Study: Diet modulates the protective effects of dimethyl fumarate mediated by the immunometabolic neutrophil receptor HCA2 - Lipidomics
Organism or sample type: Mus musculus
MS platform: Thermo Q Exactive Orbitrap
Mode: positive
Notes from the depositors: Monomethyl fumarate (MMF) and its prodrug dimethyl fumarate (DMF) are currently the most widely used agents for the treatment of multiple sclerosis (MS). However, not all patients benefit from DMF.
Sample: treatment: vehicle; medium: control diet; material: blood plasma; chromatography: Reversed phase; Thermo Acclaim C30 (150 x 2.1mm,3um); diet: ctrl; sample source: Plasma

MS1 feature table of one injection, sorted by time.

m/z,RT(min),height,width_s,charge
728.5884,5.53,5.5e5,8,1
981.1385,5.53,5.5e5,32,-
959.1256,5.53,5.2e5,33,-
590.4546,5.53,4.8e5,12,1
991.8936,5.53,4.7e5,33,2
937.1134,5.53,4.2e5,35,-
1002.8995,5.53,4.0e5,40,-
969.6287,5.53,4.0e5,44,2
776.2324,5.53,3.6e5,9,1
935.8540,5.53,2.9e5,42,2
1003.6536,5.53,2.6e5,34,-
958.8739,5.55,5.4e5,35,1
484.4357,5.55,2.4e5,12,-
935.6015,5.55,2.1e5,61,2
969.8808,5.58,5.2e5,36,2
947.8681,5.60,5.0e5,32,2
684.5621,5.60,4.5e5,8,1
816.5754,5.60,4.0e5,32,1
981.6413,5.60,2.6e5,34,-
903.0857,5.60,2.3e5,54,2
946.6084,5.60,2.2e5,63,-
893.0884,5.60,2.1e5,37,-
924.5953,5.60,2.0e5,59,2
947.6156,5.62,4.3e5,42,2
959.3769,5.62,4.0e5,31,-
914.5964,5.62,3.1e5,44,2
959.6278,5.62,2.5e5,34,-
925.3501,5.62,2.4e5,49,2
937.6170,5.62,2.3e5,36,-
957.6219,5.62,2.3e5,34,2
902.8339,5.62,2.2e5,33,2
913.8405,5.62,2.2e5,38,2
774.5647,5.65,1.2e6,26,1
853.6438,5.67,1.1e6,12,1
640.5361,5.67,2.7e5,7,-
651.3847,5.67,2.3e5,10,-
441.2972,5.72,7.0e5,21,1
756.5556,5.72,3.9e5,22,1
914.8487,5.72,3.3e5,26,-
480.2779,5.72,2.6e5,9,-
844.3069,5.72,2.6e5,47,2
796.5477,5.75,8.2e5,10,1
673.5015,5.75,6.4e5,21,1
782.4982,5.75,5.7e5,12,1
844.5537,5.75,5.0e5,29,1
755.5613,5.75,4.9e5,12,-
875.6238,5.75,4.4e5,12,1
760.5167,5.75,4.3e5,9,1
892.8369,5.75,2.3e5,37,-
838.5602,5.75,2.2e5,16,1
798.5644,5.79,1.0e6,16,1
1128.7365,5.79,7.6e5,9,1
546.3534,5.79,6.8e5,9,1
820.5476,5.79,6.2e5,14,1
776.5799,5.79,5.6e5,12,1
800.5792,5.79,5.3e5,13,1
780.5537,5.79,4.7e5,15,1
782.5691,5.79,4.0e5,15,1
518.3221,5.79,3.0e5,9,-
988.6538,5.79,2.9e5,13,-
794.5330,5.79,2.7e5,12,1
789.6136,5.79,2.3e5,10,-
846.5632,5.79,2.1e5,13,-
360.3236,5.82,1.1e7,9,1
606.4496,5.82,4.6e6,13,1
697.6588,5.82,3.3e6,6,1
628.4318,5.82,2.7e6,9,1
321.3151,5.82,1.4e6,8,1
303.3046,5.82,2.9e5,8,-
1184.4355,5.82,2.5e5,34,-
1199.4468,5.82,2.3e5,26,-
1213.7862,5.82,2.2e5,32,-
866.3198,5.82,2.2e5,48,1
673.5286,5.87,7.8e5,10,1
772.5491,5.87,4.9e5,25,1
833.5514,5.87,3.4e5,45,2
649.6609,5.87,2.8e5,8,-
845.0618,5.87,2.3e5,17,2
602.4158,5.89,2.2e6,12,1
802.5960,5.89,6.6e5,18,1
665.4969,5.89,4.5e5,16,1
822.2942,5.89,4.0e5,19,1
855.5660,5.89,2.4e5,53,-
543.3424,5.89,2.2e5,10,-
855.3135,5.89,2.1e5,54,2
580.4340,5.93,9.3e6,14,1
653.4756,5.93,5.7e5,12,1
990.6683,5.93,5.1e5,7,-
597.4127,5.93,3.0e5,11,1
627.4605,5.93,2.8e5,20,1
811.5385,5.93,2.6e5,44,-
995.6208,5.93,2.2e5,7,1
877.3262,5.93,2.2e5,44,-
811.2879,5.96,3.0e5,25,2
789.5262,5.96,2.5e5,47,1
1031.6803,6.01,3.6e5,32,-
789.2749,6.01,2.5e5,38,2
1046.6891,6.01,2.5e5,32,-
833.3001,6.01,2.5e5,49,2
1061.3648,6.01,2.2e5,30,1
822.5680,6.03,9.1e5,21,1
632.4660,6.03,4.3e5,12,1
1017.0049,6.03,4.1e5,40,-
1032.0146,6.03,2.9e5,34,-
800.2809,6.03,2.2e5,48,1
604.4613,6.06,4.1e5,13,1
1017.6743,6.06,2.4e5,30,-
780.5551,6.12,6.9e5,13,1
1001.9944,6.12,2.7e5,47,3
475.2979,6.14,2.5e5,9,1
1046.3556,6.14,2.5e5,35,1
778.2682,6.14,2.0e5,46,1
1017.3397,6.17,3.3e5,38,1
972.6442,6.17,3.1e5,41,-
1016.6706,6.17,2.9e5,27,-
1002.9987,6.17,2.4e5,35,1
987.3191,6.21,2.9e5,58,3
625.3699,6.23,3.4e5,10,1
606.4773,6.25,6.5e5,9,1
776.5809,6.25,4.6e5,15,1
972.9789,6.25,4.3e5,41,3
661.5294,6.25,3.1e5,11,1
650.4415,6.25,3.0e5,9,1
628.4594,6.25,2.3e5,10,1
1003.6721,6.25,2.1e5,22,1
852.5559,6.28,4.2e5,13,1
958.9730,6.31,2.2e5,37,1
944.2975,6.31,2.0e5,38,-
958.3037,6.33,4.3e5,39,-
943.9631,6.33,3.4e5,34,-
973.9852,6.33,2.3e5,28,1
725.5602,6.33,2.2e5,30,1
585.4135,6.36,7.6e5,11,1
850.2535,6.38,3.1e5,11,-
686.1836,6.40,4.9e5,10,1
1138.7588,6.40,2.9e5,10,1
851.2538,6.40,2.7e5,10,1
597.4134,6.40,2.6e5,10,1
1159.6876,6.40,2.5e5,10,1
913.9421,6.40,2.4e5,59,3
675.5182,6.40,2.1e5,17,1
1358.7828,6.40,2.1e5,9,1
774.5660,6.43,9.0e5,22,1
691.5397,6.43,6.6e5,11,1
752.5240,6.43,3.3e5,15,1
957.9685,6.43,2.7e5,59,-
928.6178,6.43,2.6e5,59,3
640.4569,6.43,2.2e5,11,1
655.4918,6.45,1.2e6,15,1
615.4993,6.45,3.5e5,14,1
943.2932,6.45,2.7e5,59,3
856.5141,6.49,3.8e5,9,1
626.2164,6.49,2.9e5,8,1
687.5445,6.49,2.3e5,21,1
576.4663,6.51,6.8e5,11,1
620.4304,6.51,5.0e5,11,1
598.4484,6.51,2.9e5,9,1
800.5783,6.56,5.3e5,64,-
828.5549,6.58,2.6e6,18,1
592.4707,6.58,7.6e5,15,1
850.5372,6.58,3.3e5,17,1
594.4498,6.63,2.0e6,13,1
616.4319,6.63,3.7e5,13,1
567.4387,6.63,2.5e5,12,1
717.5549,6.65,2.4e6,11,1
739.5368,6.65,6.6e5,11,1
1472.8278,6.65,2.3e5,11,1
653.4754,6.68,6.4e5,15,1
620.4919,6.68,5.2e5,11,1
664.4564,6.68,2.4e5,12,1
566.4544,6.70,1.4e6,14,1
447.3445,6.70,4.5e5,30,1
588.4363,6.70,2.2e5,17,1
469.3286,6.73,7.8e5,9,1
728.5228,6.73,6.5e5,25,1
801.5878,6.73,4.8e5,16,-
1261.7630,6.73,3.3e5,9,1
1283.7459,6.73,2.1e5,11,1
878.5696,6.76,3.7e6,13,1
900.5525,6.76,4.7e5,14,1
1247.7559,6.79,2.3e5,11,1
832.5121,6.81,5.5e5,11,1
599.4275,6.83,1.2e6,10,1
824.5778,6.83,5.2e5,42,-
618.4770,6.83,2.2e5,12,1
802.5943,6.86,7.2e5,22,1
817.6417,6.86,3.3e5,12,1
784.5851,6.86,2.4e5,45,-
640.4555,6.86,2.2e5,10,1
772.5482,6.89,1.2e6,17,1
469.3643,6.89,7.0e5,9,1
512.4665,6.89,4.3e5,12,1
657.5055,6.89,3.4e5,20,1
675.5426,6.92,9.2e6,14,1
697.5245,6.92,3.3e6,11,1
765.5121,6.92,3.6e5,11,1
980.1736,6.92,2.5e5,20,-
800.5187,6.95,2.7e6,13,1
868.5061,6.95,5.8e5,14,1
794.5300,6.95,3.2e5,15,1
806.8854,6.95,2.6e5,17,-
870.5212,6.98,2.7e6,13,1
780.4778,6.98,5.6e5,13,-
938.5090,6.98,4.6e5,16,1
780.4924,6.98,4.1e5,13,-
1006.4967,6.98,4.0e5,16,-
887.5109,6.98,4.0e5,13,1
860.4924,6.98,2.9e5,10,1
1074.4843,6.98,2.4e5,13,-
788.5458,6.98,2.3e5,12,-
1210.8112,7.01,1.7e6,11,1
1215.7651,7.01,1.0e6,11,1
678.5057,7.01,7.4e5,16,1
818.5072,7.01,7.0e5,16,1
1231.7393,7.01,6.8e5,8,1
719.8728,7.01,5.7e5,14,2
777.1994,7.01,3.5e5,19,1
777.8690,7.01,2.7e5,23,-
839.5996,7.01,2.2e5,11,-
656.4929,7.01,2.1e5,10,-
1372.7925,7.06,8.4e6,12,1
1394.7744,7.06,4.7e6,12,1
1389.8194,7.06,3.1e6,12,1
608.4634,7.06,2.3e6,16,1
944.5366,7.06,1.6e6,12,1
599.5020,7.06,1.3e6,12,1
1416.7549,7.06,8.2e5,12,1
630.4453,7.06,6.4e5,16,-
881.5128,7.06,4.1e5,12,1
763.1930,7.06,4.0e5,14,-
748.5476,7.06,3.8e5,20,-
521.3798,7.06,3.7e5,9,-
1484.7408,7.06,3.3e5,12,1
1583.0756,7.06,2.4e5,14,-
903.4949,7.06,2.1e5,19,-
876.5494,7.09,1.1e7,13,1
705.5521,7.09,5.1e6,11,1
894.5212,7.09,2.4e6,18,1
798.5623,7.09,1.7e6,20,1
727.5340,7.09,1.2e6,11,-
776.5750,7.09,1.2e6,16,1
1527.0854,7.09,7.9e5,9,1
766.5360,7.09,7.5e5,17,1
842.5077,7.09,7.1e5,18,1
892.5235,7.09,6.8e5,12,1
797.5555,7.09,6.4e5,10,-
762.8594,7.09,5.8e5,11,-
1578.1047,7.09,4.6e5,7,-
1606.0764,7.09,4.3e5,12,1
1657.0975,7.09,4.0e5,10,-
808.5632,7.09,3.9e5,11,-
962.5072,7.09,3.8e5,19,1
1680.0893,7.09,2.8e5,7,-
848.5763,7.09,2.8e5,20,1
1012.5237,7.09,2.6e5,13,-
1630.0762,7.09,2.4e5,14,1
908.5376,7.09,2.3e5,21,-
884.4922,7.09,2.2e5,18,1
863.6011,7.09,2.2e5,14,-
791.5271,7.13,2.1e6,16,1
874.5551,7.13,1.7e6,11,1
739.5120,7.13,8.1e5,19,1
664.4665,7.13,6.3e5,13,1
683.5468,7.13,5.1e5,11,-
494.5646,7.13,4.9e5,11,1
1505.1012,7.13,4.0e5,9,1
762.5269,7.13,2.5e5,16,-
1030.4963,7.13,2.4e5,23,1
1609.0976,7.13,2.2e5,11,-
859.5138,7.18,6.1e5,13,1
623.5024,7.18,4.7e5,27,-
808.5141,7.18,3.8e5,22,1
820.5453,7.18,3.1e5,23,1
902.5646,7.18,3.0e5,10,-
647.5021,7.18,2.9e5,17,1
788.5176,7.18,2.4e5,13,-
704.5208,7.20,2.8e6,17,1
880.5834,7.20,1.4e6,13,1
1430.8344,7.20,1.1e6,10,1
634.4792,7.20,1.1e6,13,1
1169.7131,7.20,9.1e5,10,1
1452.8158,7.20,7.2e5,10,1
726.5033,7.20,6.5e5,18,-
719.5681,7.20,4.9e5,13,1
693.5263,7.20,4.0e5,42,-
1191.6971,7.20,3.6e5,10,-
1475.8426,7.20,3.4e5,10,-
1496.8185,7.20,3.2e5,7,1
366.3716,7.20,3.2e5,9,-
1492.8682,7.20,2.5e5,7,-
737.5797,7.20,2.3e5,10,-
863.5530,7.20,2.0e5,12,-
776.5187,7.25,6.0e6,11,1
1153.7183,7.25,5.8e5,9,1
733.1737,7.25,4.9e5,12,3
1105.6946,7.25,4.8e5,9,1
597.4868,7.25,4.3e5,14,1
728.5197,7.25,4.1e5,14,1
1083.7141,7.25,3.6e5,9,1
747.8493,7.25,3.4e5,21,3
1175.6997,7.25,3.0e5,9,1
656.4610,7.25,3.0e5,14,-
796.5829,7.25,2.9e5,17,1
716.5213,7.25,2.6e5,9,-
760.4869,7.25,2.2e5,9,-
844.5055,7.28,1.1e6,11,-
738.5053,7.28,5.9e5,11,-
803.6605,7.28,3.1e5,22,-
851.6587,7.28,2.8e5,21,1
1243.7497,7.28,2.3e5,7,-
829.6783,7.30,8.8e5,15,1
851.5970,7.30,4.5e5,22,-
718.4982,7.30,3.9e5,23,3
762.5050,7.34,9.6e5,13,1
764.5185,7.34,6.2e5,18,1
812.5207,7.34,5.9e5,12,-
621.4872,7.34,4.4e5,13,1
1068.7310,7.34,3.2e5,15,2
784.4866,7.34,2.4e5,10,-
920.5370,7.37,5.3e6,13,1
774.5630,7.37,4.9e6,15,1
830.4859,7.37,1.1e6,16,-
796.5448,7.37,1.1e6,13,1
988.5238,7.37,9.4e5,13,1
590.4797,7.37,8.5e5,12,1
937.5266,7.37,7.7e5,16,-
631.4888,7.37,5.9e5,25,1
910.5072,7.37,4.9e5,16,-
911.5121,7.37,4.6e5,26,-
1554.1046,7.37,3.1e5,8,-
1192.4843,7.37,2.4e5,12,3
853.0502,7.37,2.2e5,13,-
870.5212,7.41,4.7e6,17,1
630.4455,7.41,3.5e6,15,1
742.5364,7.41,2.5e6,18,1
868.5229,7.41,1.8e6,13,1
818.5075,7.41,1.5e6,15,1
1632.0956,7.41,1.3e6,10,1
1612.1222,7.41,8.1e5,8,-
780.4925,7.41,8.1e5,13,-
850.5928,7.41,7.8e5,28,-
1682.1116,7.41,7.2e5,9,1
784.5652,7.41,6.7e5,15,-
1660.1281,7.41,6.4e5,17,1
887.5114,7.41,6.3e5,30,-
1056.5123,7.41,5.4e5,16,1
1217.8148,7.41,4.7e5,8,-
1046.7193,7.41,4.5e5,18,2
1124.4996,7.41,4.2e5,13,-
760.5822,7.41,3.8e5,32,-
924.2666,7.41,3.7e5,10,1
828.0445,7.41,3.7e5,19,-
889.6163,7.41,3.6e5,12,1
703.8232,7.41,3.4e5,22,3
934.5531,7.41,3.4e5,15,-
743.4607,7.41,3.3e5,15,-
625.4426,7.41,3.1e5,11,-
839.5988,7.41,3.0e5,13,1
694.5276,7.41,2.2e5,27,-
571.3723,7.41,2.0e5,13,-
727.5735,7.45,3.3e6,15,1
820.5063,7.45,2.5e6,13,1
1582.0771,7.45,1.2e6,32,1
780.6269,7.45,1.1e6,15,-
780.4776,7.45,9.9e5,15,-
749.5553,7.45,8.7e5,19,1
768.4943,7.45,7.7e5,15,-
938.5061,7.45,7.2e5,13,1
780.6124,7.45,6.7e5,11,-
657.5050,7.45,6.6e5,13,1
860.4900,7.45,4.9e5,13,1
1006.4953,7.45,4.5e5,15,1
655.4898,7.45,4.1e5,13,1
780.4562,7.45,3.8e5,10,-
1074.4832,7.45,2.5e5,13,-
978.4952,7.45,2.4e5,13,-
623.5021,7.50,4.6e6,12,1
900.5574,7.50,1.8e6,12,1
905.5144,7.50,1.3e6,15,1
429.3714,7.50,1.0e6,15,1
927.4948,7.50,8.7e5,10,1
1532.0603,7.50,5.6e5,10,1
1511.0841,7.50,5.0e5,10,-
848.5731,7.50,4.5e5,22,1
445.3663,7.50,4.1e5,22,-
810.5926,7.50,3.7e5,13,-
885.5376,7.50,3.1e5,13,-
760.1987,7.50,3.0e5,15,1
995.4835,7.50,3.0e5,13,-
770.5313,7.50,2.8e5,10,-
888.4928,7.50,2.8e5,15,-
839.5503,7.50,2.7e5,13,-
1474.8390,7.55,6.2e5,12,1
800.5779,7.55,6.1e5,30,1
689.1482,7.55,3.2e5,19,3
914.5087,7.58,1.0e6,14,-
1168.8066,7.58,7.6e5,20,-
1024.7070,7.58,6.3e5,17,1
634.5041,7.58,3.7e5,10,-
674.8065,7.58,2.7e5,12,-
